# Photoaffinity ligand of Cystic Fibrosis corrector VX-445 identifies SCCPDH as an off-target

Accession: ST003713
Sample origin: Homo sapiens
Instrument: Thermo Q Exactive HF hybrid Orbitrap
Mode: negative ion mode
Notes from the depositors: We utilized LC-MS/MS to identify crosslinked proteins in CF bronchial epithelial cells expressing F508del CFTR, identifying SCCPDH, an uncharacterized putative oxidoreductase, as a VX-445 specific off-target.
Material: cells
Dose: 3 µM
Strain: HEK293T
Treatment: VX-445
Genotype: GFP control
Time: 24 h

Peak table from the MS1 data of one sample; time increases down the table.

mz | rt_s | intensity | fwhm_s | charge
90.010 | 775 | 5.7e4 | 6 | -
134.046 | 777 | 8.0e4 | 6 | -
146.938 | 778 | 4.6e4 | 24 | -
91.030 | 778 | 3.0e4 | 4 | -
112.985 | 779 | 2.0e5 | 16 | -
95.025 | 780 | 3.3e4 | 6 | -
107.024 | 781 | 5.0e4 | 3 | -
505.989 | 781 | 3.6e4 | 107 | -
104.025 | 782 | 4.1e4 | 7 | -
132.867 | 782 | 1.0e5 | 2 | -
134.046 | 782 | 8.3e4 | 9 | -
90.010 | 782 | 5.7e4 | 6 | -
116.928 | 783 | 5.2e4 | 6 | -
146.960 | 784 | 3.7e4 | 66 | -
106.040 | 784 | 5.5e4 | 6 | -
190.928 | 784 | 6.8e4 | 9 | -
78.959 | 786 | 1.5e5 | 10 | -
132.867 | 786 | 1.1e5 | 8 | -
90.010 | 787 | 6.0e4 | 2 | -
190.928 | 787 | 6.4e4 | 1 | -
116.928 | 788 | 5.1e4 | 4 | -
164.956 | 788 | 3.5e4 | 129 | -
190.928 | 789 | 6.2e4 | 2 | -
90.010 | 790 | 5.7e4 | 3 | -
107.025 | 792 | 5.1e4 | 25 | -
109.040 | 792 | 3.8e4 | 12 | -
89.024 | 794 | 2.1e5 | 23 | -
78.959 | 794 | 1.4e5 | 3 | -
90.010 | 794 | 6.3e4 | 6 | -
91.030 | 794 | 2.9e4 | 14 | -
132.867 | 794 | 1.0e5 | 6 | -
190.928 | 795 | 6.8e4 | 8 | -
134.046 | 796 | 8.1e4 | 14 | -
78.959 | 797 | 1.4e5 | 4 | -
132.867 | 797 | 1.0e5 | 2 | -
95.025 | 797 | 3.7e4 | 27 | -
576.911 | 797 | 2.8e4 | 151 | -
89.024 | 798 | 2.1e5 | 6 | -
132.867 | 799 | 1.0e5 | 4 | -
90.010 | 800 | 5.3e4 | 4 | -
106.040 | 801 | 8.2e4 | 19 | -
604.907 | 801 | 4.5e4 | 154 | -
116.928 | 801 | 5.0e4 | 2 | -
190.928 | 802 | 6.4e4 | 2 | -
112.985 | 802 | 2.1e5 | 3 | -
132.867 | 804 | 9.8e4 | 2 | -
112.985 | 804 | 2.0e5 | 4 | -
146.965 | 804 | 3.0e4 | 84 | -
89.024 | 804 | 2.0e5 | 4 | -
132.867 | 804 | 9.2e4 | 1 | -
191.019 | 805 | 1.7e5 | 17 | -
134.046 | 805 | 7.2e4 | 4 | -
90.010 | 805 | 5.9e4 | 8 | -
134.046 | 807 | 8.0e4 | 2 | -
116.928 | 807 | 5.1e4 | 11 | -
158.978 | 808 | 3.3e4 | 73 | -
91.030 | 809 | 2.9e4 | 20 | -
132.867 | 810 | 1.0e5 | 5 | -
191.019 | 812 | 1.7e5 | 7 | 1
190.928 | 812 | 6.7e4 | 9 | -
146.965 | 812 | 2.5e4 | 2 | -
112.985 | 812 | 2.0e5 | 2 | -
90.010 | 812 | 5.6e4 | 6 | -
107.025 | 812 | 4.8e4 | 5 | -
146.938 | 813 | 4.6e4 | 39 | -
89.024 | 813 | 2.0e5 | 24 | -
132.867 | 813 | 1.0e5 | 6 | -
134.046 | 813 | 8.3e4 | 7 | -
112.985 | 814 | 2.1e5 | 5 | -
216.928 | 814 | 2.9e4 | 561 | -
78.959 | 815 | 1.4e5 | 31 | -
190.928 | 815 | 6.2e4 | 4 | 1
191.019 | 815 | 1.8e5 | 2 | -
134.046 | 816 | 7.9e4 | 1 | -
91.030 | 817 | 2.7e4 | 4 | -
107.025 | 817 | 5.4e4 | 12 | 1
191.019 | 818 | 1.7e5 | 3 | -
134.046 | 818 | 8.0e4 | 2 | -
190.928 | 818 | 6.0e4 | 2 | -
90.010 | 818 | 5.7e4 | 2 | -
112.985 | 820 | 2.2e5 | 8 | -
132.867 | 820 | 1.0e5 | 11 | -
106.041 | 822 | 7.7e4 | 6 | 1
116.928 | 822 | 4.5e4 | 3 | -
191.019 | 823 | 1.7e5 | 5 | -
104.025 | 823 | 4.1e4 | 4 | 1
134.046 | 824 | 7.5e4 | 5 | -
90.010 | 824 | 5.5e4 | 6 | -
116.928 | 824 | 4.7e4 | 4 | -
95.025 | 824 | 3.4e4 | 9 | -
91.030 | 824 | 3.2e4 | 9 | -
106.041 | 825 | 5.9e4 | 2 | -
164.956 | 825 | 3.7e4 | 71 | -
191.019 | 825 | 1.7e5 | 2 | -
90.010 | 825 | 5.9e4 | 4 | -
146.965 | 825 | 3.3e4 | 12 | -
116.025 | 826 | 2.6e4 | 321 | -
112.985 | 827 | 2.1e5 | 4 | -
231.931 | 828 | 3.5e4 | 105 | -
95.025 | 829 | 3.1e4 | 3 | -
91.030 | 829 | 2.9e4 | 5 | -
106.041 | 829 | 7.6e4 | 11 | 1
90.010 | 829 | 5.4e4 | 3 | -
191.019 | 829 | 1.6e5 | 4 | -
132.867 | 830 | 9.9e4 | 4 | -
89.024 | 830 | 2.0e5 | 3 | -
107.025 | 830 | 5.0e4 | 4 | -
116.928 | 831 | 4.5e4 | 4 | -
112.985 | 831 | 2.1e5 | 8 | -
89.024 | 831 | 2.1e5 | 2 | -
190.928 | 831 | 6.6e4 | 6 | -
134.046 | 832 | 8.1e4 | 6 | -
90.010 | 832 | 5.1e4 | 3 | -
191.019 | 834 | 1.6e5 | 3 | -
134.046 | 834 | 7.6e4 | 2 | -
132.867 | 835 | 1.0e5 | 11 | -
107.025 | 835 | 4.9e4 | 5 | -
116.928 | 835 | 4.7e4 | 6 | -
116.928 | 837 | 4.7e4 | 7 | -
90.010 | 837 | 6.0e4 | 2 | -
106.041 | 837 | 6.3e4 | 2 | -
89.024 | 838 | 1.9e5 | 8 | -
107.025 | 838 | 5.3e4 | 6 | -
104.025 | 838 | 4.4e4 | 15 | -
91.030 | 839 | 3.0e4 | 12 | -
134.046 | 840 | 7.8e4 | 6 | -
191.019 | 841 | 1.6e5 | 6 | -
191.019 | 841 | 1.6e5 | 1 | -
112.985 | 842 | 2.0e5 | 2 | -
109.040 | 843 | 4.0e4 | 56 | -
90.010 | 844 | 5.8e4 | 7 | -
134.046 | 844 | 7.7e4 | 2 | -
78.959 | 844 | 1.3e5 | 9 | -
191.019 | 844 | 1.5e5 | 6 | -
134.046 | 845 | 7.6e4 | 3 | -
107.025 | 845 | 5.6e4 | 9 | -
132.867 | 848 | 1.0e5 | 4 | -
106.040 | 848 | 7.9e4 | 9 | -
90.010 | 848 | 5.3e4 | 2 | -
116.928 | 848 | 4.7e4 | 12 | -
104.025 | 848 | 4.2e4 | 3 | 1
91.030 | 848 | 3.1e4 | 14 | -
190.928 | 849 | 6.3e4 | 11 | -
95.025 | 850 | 3.6e4 | 40 | -
106.041 | 850 | 8.3e4 | 5 | 1
112.985 | 851 | 2.2e5 | 11 | -
89.024 | 851 | 2.0e5 | 15 | -
134.046 | 851 | 8.2e4 | 3 | -
191.019 | 851 | 1.5e5 | 2 | -
104.025 | 855 | 4.3e4 | 4 | -
94.005 | 855 | 2.5e4 | 233 | -
78.959 | 855 | 1.3e5 | 7 | -
116.928 | 856 | 4.4e4 | 5 | -
134.046 | 857 | 7.7e4 | 4 | -
191.019 | 858 | 1.5e5 | 6 | -
190.928 | 858 | 6.1e4 | 5 | 1
91.030 | 858 | 3.1e4 | 5 | -
106.041 | 858 | 8.4e4 | 6 | -
107.025 | 858 | 5.5e4 | 16 | -
78.959 | 860 | 1.3e5 | 2 | -
106.041 | 862 | 8.9e4 | 3 | -
104.025 | 862 | 4.8e4 | 15 | -
78.959 | 863 | 1.3e5 | 2 | -
134.046 | 864 | 8.4e4 | 6 | -
191.019 | 864 | 1.4e5 | 2 | -
190.928 | 864 | 6.4e4 | 5 | -
116.928 | 865 | 4.6e4 | 8 | -
89.024 | 865 | 2.0e5 | 3 | -
91.030 | 865 | 3.4e4 | 17 | -
94.005 | 865 | 2.5e4 | 35 | -
78.959 | 865 | 1.3e5 | 4 | -
132.867 | 865 | 1.2e5 | 6 | -
146.960 | 865 | 2.9e4 | 248 | -
191.019 | 867 | 1.4e5 | 2 | -
146.965 | 867 | 4.2e4 | 43 | -
78.959 | 868 | 1.2e5 | 2 | -
106.040 | 868 | 9.0e4 | 7 | -
89.024 | 869 | 1.9e5 | 4 | -
134.047 | 869 | 7.4e4 | 3 | -
132.867 | 869 | 1.1e5 | 3 | -
190.928 | 870 | 6.3e4 | 3 | 1
90.010 | 870 | 6.0e4 | 6 | -
112.985 | 870 | 2.1e5 | 5 | -
116.025 | 870 | 2.7e4 | 57 | -
112.985 | 871 | 2.1e5 | 3 | -
107.025 | 873 | 5.4e4 | 9 | -
158.978 | 873 | 2.8e4 | 4 | -
106.041 | 873 | 6.3e4 | 3 | -
89.024 | 874 | 2.1e5 | 4 | -
134.046 | 874 | 7.9e4 | 5 | -
104.025 | 874 | 4.2e4 | 3 | -
95.025 | 875 | 3.6e4 | 18 | -
132.867 | 875 | 1.1e5 | 5 | -
134.046 | 876 | 7.5e4 | 2 | -
191.019 | 877 | 1.2e5 | 1 | -
112.985 | 878 | 2.2e5 | 4 | -
190.928 | 878 | 6.5e4 | 8 | 1
106.040 | 879 | 1.1e5 | 9 | -
90.010 | 879 | 6.1e4 | 17 | -
109.040 | 879 | 4.7e4 | 12 | -
